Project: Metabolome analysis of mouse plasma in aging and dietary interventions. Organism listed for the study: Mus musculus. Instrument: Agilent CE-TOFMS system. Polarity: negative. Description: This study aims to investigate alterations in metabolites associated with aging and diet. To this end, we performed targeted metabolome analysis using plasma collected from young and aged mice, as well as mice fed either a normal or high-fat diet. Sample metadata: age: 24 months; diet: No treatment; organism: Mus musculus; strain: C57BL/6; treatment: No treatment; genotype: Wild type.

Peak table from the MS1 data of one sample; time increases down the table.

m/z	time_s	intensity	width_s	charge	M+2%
61.536	1105	1.7e3	9	-	-
118.857	1105	1.7e3	5	-	-
118.895	1105	1.6e3	7	-	-
61.796	1105	1.5e3	5	-	-
120.907	1106	2.6e3	5	-	-
61.463	1106	1.7e3	7	-	-
77.996	1106	4.1e3	98	-	-
92.470	1106	2.2e3	6	-	-
124.035	1107	2.0e3	8	-	-
60.899	1108	2.5e3	5	-	-
194.984	1108	2.3e3	31	-	-
92.133	1108	1.1e4	6	-	-
92.314	1108	3.5e3	11	-	-
61.719	1108	1.6e3	9	-	-
92.291	1109	3.6e3	6	-	-
60.184	1110	7.0e3	13	-	-
92.560	1110	2.0e3	5	-	-
118.584	1110	1.9e3	9	-	-
61.436	1111	1.9e3	5	-	-
120.945	1112	2.4e3	3	-	-
118.806	1112	1.5e3	10	-	-
59.887	1113	8.7e3	7	-	-
60.945	1113	2.4e3	5	-	-
60.890	1114	2.6e3	4	-	-
118.217	1114	2.1e3	7	-	-
123.994	1114	1.8e3	15	-	-
144.996	1114	2.0e3	45	-	-
121.407	1115	1.8e3	3	-	-
120.517	1116	3.9e3	5	-	-
118.641	1116	1.8e3	6	-	-
61.090	1116	3.1e3	13	-	-
60.963	1116	2.5e3	5	-	-
118.615	1116	1.8e3	5	-	-
94.992	1116	1.8e3	42	-	-
92.409	1117	2.9e3	7	-	-
61.354	1117	2.0e3	7	-	-
65.997	1117	1.5e3	14	-	-
120.345	1118	4.8e3	5	-	-
58.937	1118	4.6e3	13	-	-
120.619	1118	3.5e3	5	-	-
61.477	1118	1.8e3	11	-	-
119.772	1118	9.6e3	4	-	-
60.166	1118	6.8e3	17	-	-
60.745	1118	3.0e3	4	-	-
120.677	1118	3.0e3	7	-	-
60.827	1118	2.8e3	6	-	-
121.432	1118	1.8e3	8	-	-
92.133	1119	1.2e4	5	-	-
120.173	1119	7.2e3	25	-	-
119.924	1120	7.0e3	7	-	-
60.234	1120	6.1e3	6	-	-
61.610	1120	1.7e3	8	-	-
121.291	1120	2.1e3	5	-	-
106.021	1120	1.7e3	25	-	-
61.149	1122	2.5e3	5	-	-
124.035	1122	1.9e3	11	-	-
65.997	1122	1.5e3	20	-	-
121.624	1123	1.6e3	5	-	-
118.876	1123	1.5e3	8	-	-
120.511	1124	3.9e3	5	-	-
144.991	1124	2.2e3	6	-	-
60.288	1124	5.5e3	10	-	-
94.018	1124	4.2e3	5	-	-
121.753	1124	1.5e3	11	-	-
121.689	1124	1.5e3	7	-	-
60.600	1126	3.6e3	5	-	-
121.265	1126	2.2e3	7	-	-
118.363	1126	1.9e3	6	-	-
60.129	1126	8.8e3	7	-	-
60.184	1126	6.6e3	17	-	-
59.980	1127	1.7e4	12	-	-
59.630	1127	1.4e4	5	-	-
119.848	1127	8.0e3	7	-	-
144.996	1127	2.1e3	19	-	-
118.933	1128	1.8e3	6	-	-
92.314	1129	3.4e3	5	-	-
60.772	1129	2.8e3	7	-	-
61.673	1129	1.5e3	7	-	-
60.546	1131	3.9e3	3	-	-
92.279	1132	3.7e3	5	-	-
118.122	1132	1.9e3	5	-	-
77.022	1132	1.8e3	3	-	-
60.211	1132	6.3e3	7	-	-
120.523	1132	3.8e3	6	-	-
134.044	1134	3.0e3	346	-	-
61.313	1134	2.1e3	5	-	-
60.117	1134	8.7e3	3	-	-
120.613	1135	3.3e3	7	-	-
682.022	1135	1.7e3	33	-	-
118.692	1135	1.7e3	11	-	-
194.984	1136	2.4e3	8	-	-
59.824	1136	9.4e3	5	-	-
60.184	1136	6.6e3	4	-	-
58.919	1136	4.3e3	5	-	-
60.890	1136	2.6e3	5	-	-
58.482	1137	2.1e3	5	-	-
118.104	1137	2.0e3	5	-	-
92.626	1137	1.6e3	7	-	-
60.509	1138	3.9e3	5	-	-
121.278	1138	2.0e3	7	-	-
61.746	1138	1.5e3	8	-	-
61.546	1138	1.6e3	3	-	-
120.805	1139	2.6e3	6	-	-
118.299	1139	2.1e3	6	-	-
94.018	1140	4.3e3	19	-	-
92.191	1140	5.1e3	24	-	-
92.218	1140	4.5e3	5	-	-
92.314	1140	3.5e3	8	-	-
124.035	1140	1.7e3	13	-	-
89.024	1140	1.5e3	25	-	-
144.991	1141	2.0e3	9	-	-
60.184	1142	6.5e3	5	-	-
60.886	1142	2.6e3	3	-	-
61.167	1142	2.4e3	5	-	-
58.559	1142	3.1e3	4	-	-
60.609	1143	3.3e3	7	-	-
61.117	1143	2.7e3	3	-	-
121.317	1143	1.9e3	6	-	-
120.262	1145	5.6e3	8	-	-
91.037	1145	2.8e3	4	-	-
60.229	1146	5.9e3	7	-	-
58.749	1146	4.2e3	3	-	-
92.554	1146	1.9e3	3	-	-
60.745	1146	3.0e3	5	-	-
194.984	1146	2.3e3	9	-	-
61.290	1146	2.2e3	5	-	-
58.660	1147	4.0e3	3	-	-
94.996	1147	1.7e3	10	-	-
92.133	1148	1.1e4	29	-	-
58.972	1148	4.4e3	8	-	-
123.994	1148	1.7e3	8	-	-
118.933	1148	1.7e3	9	-	-
120.574	1148	3.6e3	7	-	-
121.445	1148	1.8e3	6	-	-
58.554	1149	3.3e3	5	-	-
61.236	1149	2.2e3	6	-	-
144.991	1149	2.1e3	5	-	-
61.386	1149	1.8e3	7	-	-
120.882	1150	2.5e3	4	-	-
106.021	1150	1.9e3	33	-	-
61.746	1150	1.6e3	7	-	-
120.441	1150	4.2e3	4	-	-
120.173	1151	7.3e3	9	-	-
58.682	1151	4.1e3	9	-	-
60.509	1151	4.1e3	6	-	-
60.130	1152	8.6e3	3	-	-
92.191	1152	5.0e3	7	-	-
58.714	1152	4.2e3	5	-	-
58.740	1152	4.2e3	5	-	-
60.537	1154	3.8e3	5	-	-
60.342	1154	4.9e3	5	-	-
121.631	1154	1.6e3	4	-	-
121.330	1155	1.9e3	6	-	-
60.356	1156	5.0e3	6	-	-
92.314	1156	3.5e3	7	-	-
61.181	1156	2.4e3	5	-	-
60.288	1157	5.6e3	7	-	-
194.989	1157	2.3e3	10	-	-
92.291	1158	3.6e3	13	-	-
60.745	1158	3.0e3	8	-	-
144.996	1158	2.0e3	24	-	-
61.436	1158	1.9e3	7	-	-
118.578	1159	1.8e3	5	-	-
121.599	1159	1.7e3	9	-	-
60.555	1160	3.9e3	7	-	-
118.337	1160	1.8e3	7	-	-
118.933	1160	1.7e3	5	-	-
60.890	1160	2.7e3	7	-	-
120.651	1161	3.3e3	6	-	-
60.790	1161	2.7e3	6	-	-
120.383	1162	4.9e3	5	-	-
58.829	1162	4.2e3	4	-	-
120.485	1162	3.8e3	3	-	-
92.269	1162	3.7e3	5	-	-
123.993	1162	1.9e3	9	-	-
119.885	1163	7.5e3	4	-	-
194.989	1164	2.1e3	4	-	-
59.783	1164	1.0e4	5	-	-
60.166	1164	7.0e3	27	-	-
61.263	1165	2.1e3	5	-	-
60.446	1166	4.3e3	9	-	-
120.479	1166	4.1e3	6	-	-
120.358	1166	4.6e3	8	-	-
118.565	1166	1.8e3	7	-	-
59.980	1168	1.6e4	5	-	-
58.607	1168	3.9e3	5	-	-
118.971	1168	1.6e3	5	-	-
92.403	1169	2.6e3	5	-	-
60.876	1169	2.6e3	5	-	-
118.312	1169	2.0e3	4	-	-
120.946	1170	2.3e3	7	-	-
118.236	1172	2.2e3	4	-	-
92.615	1172	1.6e3	9	-	-
120.600	1172	3.4e3	7	-	-
123.990	1172	1.8e3	7	-	-
59.608	1173	1.6e4	5	-	-
59.774	1173	1.1e4	3	-	-
118.439	1173	1.9e3	12	-	-
118.933	1173	1.7e3	8	-	-
92.190	1174	5.0e3	13	-	-
94.991	1174	1.9e3	8	-	-
118.400	1174	1.8e3	5	-	-
122.037	1174	2.8e3	7	-	-
124.040	1174	1.9e3	5	-	-
61.627	1174	1.6e3	3	-	-
60.117	1175	9.0e3	7	-	-
92.162	1175	5.7e3	6	-	-
120.460	1175	4.0e3	8	-	-
61.545	1176	1.6e3	7	-	-
120.287	1177	5.3e3	9	-	-
94.016	1177	4.7e3	77	-	-
121.394	1177	2.1e3	9	-	-
118.958	1177	1.6e3	5	-	-
120.173	1178	7.1e3	7	-	-
60.283	1178	5.6e3	3	-	-
118.349	1179	2.0e3	7	-	-
65.998	1179	1.6e3	18	-	-
118.110	1180	1.9e3	5	-	-
58.941	1180	4.5e3	4	-	-
121.201	1180	2.2e3	5	-	-
121.240	1181	2.2e3	6	-	-
77.023	1181	2.0e3	3	-	-
62.026	1182	2.4e3	6	-	-
120.345	1182	4.9e3	5	-	-
124.040	1182	1.9e3	5	-	-
144.991	1184	2.1e3	15	-	-
60.184	1185	6.8e3	15	-	-
194.988	1186	2.2e3	11	-	-
92.314	1186	3.5e3	5	-	-
121.272	1186	2.0e3	7	-	-
59.980	1187	1.7e4	4	-	-
60.736	1187	3.1e3	9	-	-
92.488	1187	2.2e3	6	-	-
62.066	1187	1.5e3	3	-	-
60.310	1188	5.2e3	5	-	-
106.021	1188	1.6e3	18	-	-
92.191	1189	5.2e3	5	-	-
60.591	1190	3.6e3	3	-	-
60.963	1190	2.4e3	14	-	-
144.996	1190	1.7e3	10	-	-
61.678	1190	1.5e3	6	-	-
118.009	1191	1.9e3	5	-	-
62.025	1192	2.4e3	6	-	-
194.984	1192	2.4e3	11	-	-
118.984	1192	1.7e3	5	-	-
60.845	1192	2.8e3	7	-	-
118.553	1192	1.8e3	5	-	-
61.226	1193	2.2e3	7	-	-
91.036	1193	2.2e3	8	-	-
121.298	1193	2.1e3	3	-	-
682.021	1193	1.9e3	54	-	-
77.023	1193	1.7e3	10	-	-
60.437	1194	4.3e3	6	-	-
118.438	1194	1.8e3	5	-	-
60.129	1194	8.9e3	5	-	-
144.991	1194	2.1e3	8	-	-
121.368	1194	1.9e3	6	-	-
92.147	1195	1.2e4	6	-	-
60.510	1195	4.1e3	4	-	-
118.819	1196	1.7e3	13	-	-
60.166	1196	7.0e3	9	-	-
106.025	1196	2.1e3	9	-	-
61.372	1196	2.0e3	3	-	-
60.365	1197	4.9e3	8	-	-
61.208	1197	2.3e3	5	-	-
61.345	1198	2.1e3	3	-	-
123.990	1198	1.9e3	7	-	-
92.133	1198	1.1e4	7	-	-
118.984	1198	1.6e3	7	-	-
120.664	1199	3.2e3	9	-	-
120.805	1199	2.9e3	5	-	-
118.110	1199	2.1e3	7	-	-
60.121	1200	9.0e3	4	-	-
60.591	1200	3.6e3	7	-	-
61.240	1200	2.2e3	5	-	-
61.263	1200	2.1e3	6	-	-
61.737	1201	1.5e3	7	-	-
119.975	1202	6.2e3	10	-	-
60.732	1202	3.1e3	5	-	-
118.895	1202	1.6e3	6	-	-
92.314	1202	3.6e3	13	-	-
124.035	1202	1.7e3	4	-	-
59.982	1203	1.7e4	15	-	-
120.173	1203	7.3e3	12	-	-
58.838	1203	4.3e3	7	-	-
92.403	1203	2.6e3	5	-	-
121.227	1203	2.2e3	4	-	-
59.847	1204	9.3e3	7	-	-
60.166	1204	6.8e3	4	-	-
144.996	1204	1.9e3	15	-	-
61.481	1204	1.8e3	9	-	-
92.649	1204	1.6e3	5	-	-
118.274	1204	2.1e3	5	-	-
94.991	1205	1.6e3	17	-	-
92.229	1206	4.5e3	5	-	-
60.202	1206	6.3e3	9	-	-
60.600	1206	3.6e3	6	-	-
61.765	1206	1.5e3	5	-	-
194.989	1207	1.9e3	7	-	-
61.742	1207	1.5e3	4	-	-
118.546	1208	1.8e3	8	-	-
65.998	1208	1.7e3	7	-	-
61.578	1209	1.6e3	5	-	-
92.513	1209	2.2e3	5	-	-
150.048	1209	1.6e3	5	-	-
60.121	1210	8.7e3	8	-	-
60.799	1210	2.9e3	7	-	-
61.300	1210	2.0e3	5	-	-
123.993	1210	1.8e3	9	-	-
121.708	1210	1.6e3	9	-	-
92.191	1211	5.1e3	10	-	-
60.573	1211	3.5e3	5	-	-
60.826	1211	3.0e3	5	-	-
92.162	1211	5.9e3	5	-	-
92.133	1212	1.1e4	5	-	-
58.470	1212	1.8e3	9	-	-
119.931	1213	6.9e3	5	-	-
119.975	1213	6.6e3	7	-	-
60.207	1213	6.1e3	6	-	-
58.937	1213	4.7e3	5	-	-
58.607	1214	3.9e3	11	-	-
122.041	1214	2.9e3	9	-	-
59.742	1215	1.1e4	6	-	-
58.794	1215	4.3e3	6	-	-
61.523	1215	1.7e3	7	-	-
120.664	1215	3.1e3	6	-	-
120.173	1216	7.1e3	5	-	-
60.731	1216	3.2e3	6	-	-
123.990	1216	1.9e3	7	-	-
106.021	1216	1.8e3	4	-	-
121.605	1216	1.6e3	7	-	-
119.644	1217	1.3e4	5	-	-
120.575	1217	3.5e3	5	-	-
61.755	1217	1.5e3	5	-	-
94.992	1217	1.7e3	39	-	-
61.737	1218	1.5e3	7	-	-
61.591	1219	1.7e3	7	-	-
58.972	1219	4.2e3	7	-	-
60.922	1219	2.6e3	4	-	-
118.559	1219	2.0e3	8	-	-
61.564	1219	1.7e3	5	-	-
92.133	1220	1.1e4	7	1	-
92.218	1220	4.6e3	10	-	-
118.343	1221	2.0e3	5	-	-
59.688	1222	1.2e4	6	-	-
194.984	1222	2.1e3	9	-	-
60.446	1223	4.4e3	11	-	-
118.927	1224	1.7e3	5	-	-
60.727	1225	3.0e3	5	-	-
61.317	1225	2.1e3	3	-	-
121.342	1225	2.0e3	5	-	-
199.170	1226	3.2e3	16	-	-
61.263	1226	2.2e3	11	-	-
92.504	1226	2.1e3	7	-	-
60.555	1227	3.8e3	7	-	-
123.993	1227	1.9e3	9	-	-
61.108	1227	2.9e3	6	-	-
60.872	1227	2.8e3	7	-	-
124.035	1227	1.8e3	11	-	-
122.042	1228	2.7e3	10	-	-
121.631	1228	1.7e3	5	-	-
92.191	1229	5.0e3	7	-	-
58.972	1229	4.3e3	5	-	-
60.954	1229	2.4e3	7	-	-
118.376	1229	2.0e3	5	-	-
92.694	1229	1.5e3	6	-	-
58.937	1230	4.8e3	5	-	-
92.364	1230	3.0e3	5	-	-
682.022	1230	1.6e3	58	-	-
89.024	1230	1.5e3	39	-	-
92.397	1231	2.9e3	5	-	-
61.482	1231	1.8e3	6	-	-
118.793	1231	1.6e3	6	-	-
120.550	1231	3.8e3	3	-	-
60.112	1232	9.1e3	7	-	-
60.627	1232	3.3e3	6	-	-
121.278	1232	2.0e3	7	-	-
118.085	1232	2.0e3	5	-	-
120.211	1233	6.0e3	6	-	-
118.116	1233	2.1e3	5	-	-
120.779	1233	2.8e3	4	-	-
106.021	1233	1.8e3	20	-	-
96.969	1233	1.6e3	5	-	-
92.314	1235	3.6e3	10	-	-
77.023	1235	2.4e3	13	-	-
61.235	1235	2.1e3	3	-	-
144.991	1235	2.1e3	7	-	-
123.993	1235	1.8e3	4	-	-
118.971	1235	1.8e3	5	-	-
58.767	1237	4.3e3	10	-	-
120.409	1237	4.2e3	5	-	-
120.459	1237	4.1e3	4	-	-
60.121	1238	8.7e3	4	-	-
58.941	1238	4.7e3	5	-	-
60.809	1238	2.8e3	5	-	-
59.891	1239	8.6e3	7	-	-
60.184	1239	6.9e3	6	-	-
118.698	1239	1.9e3	10	-	-
121.143	1239	2.8e3	5	-	-
194.984	1239	2.3e3	14	-	-
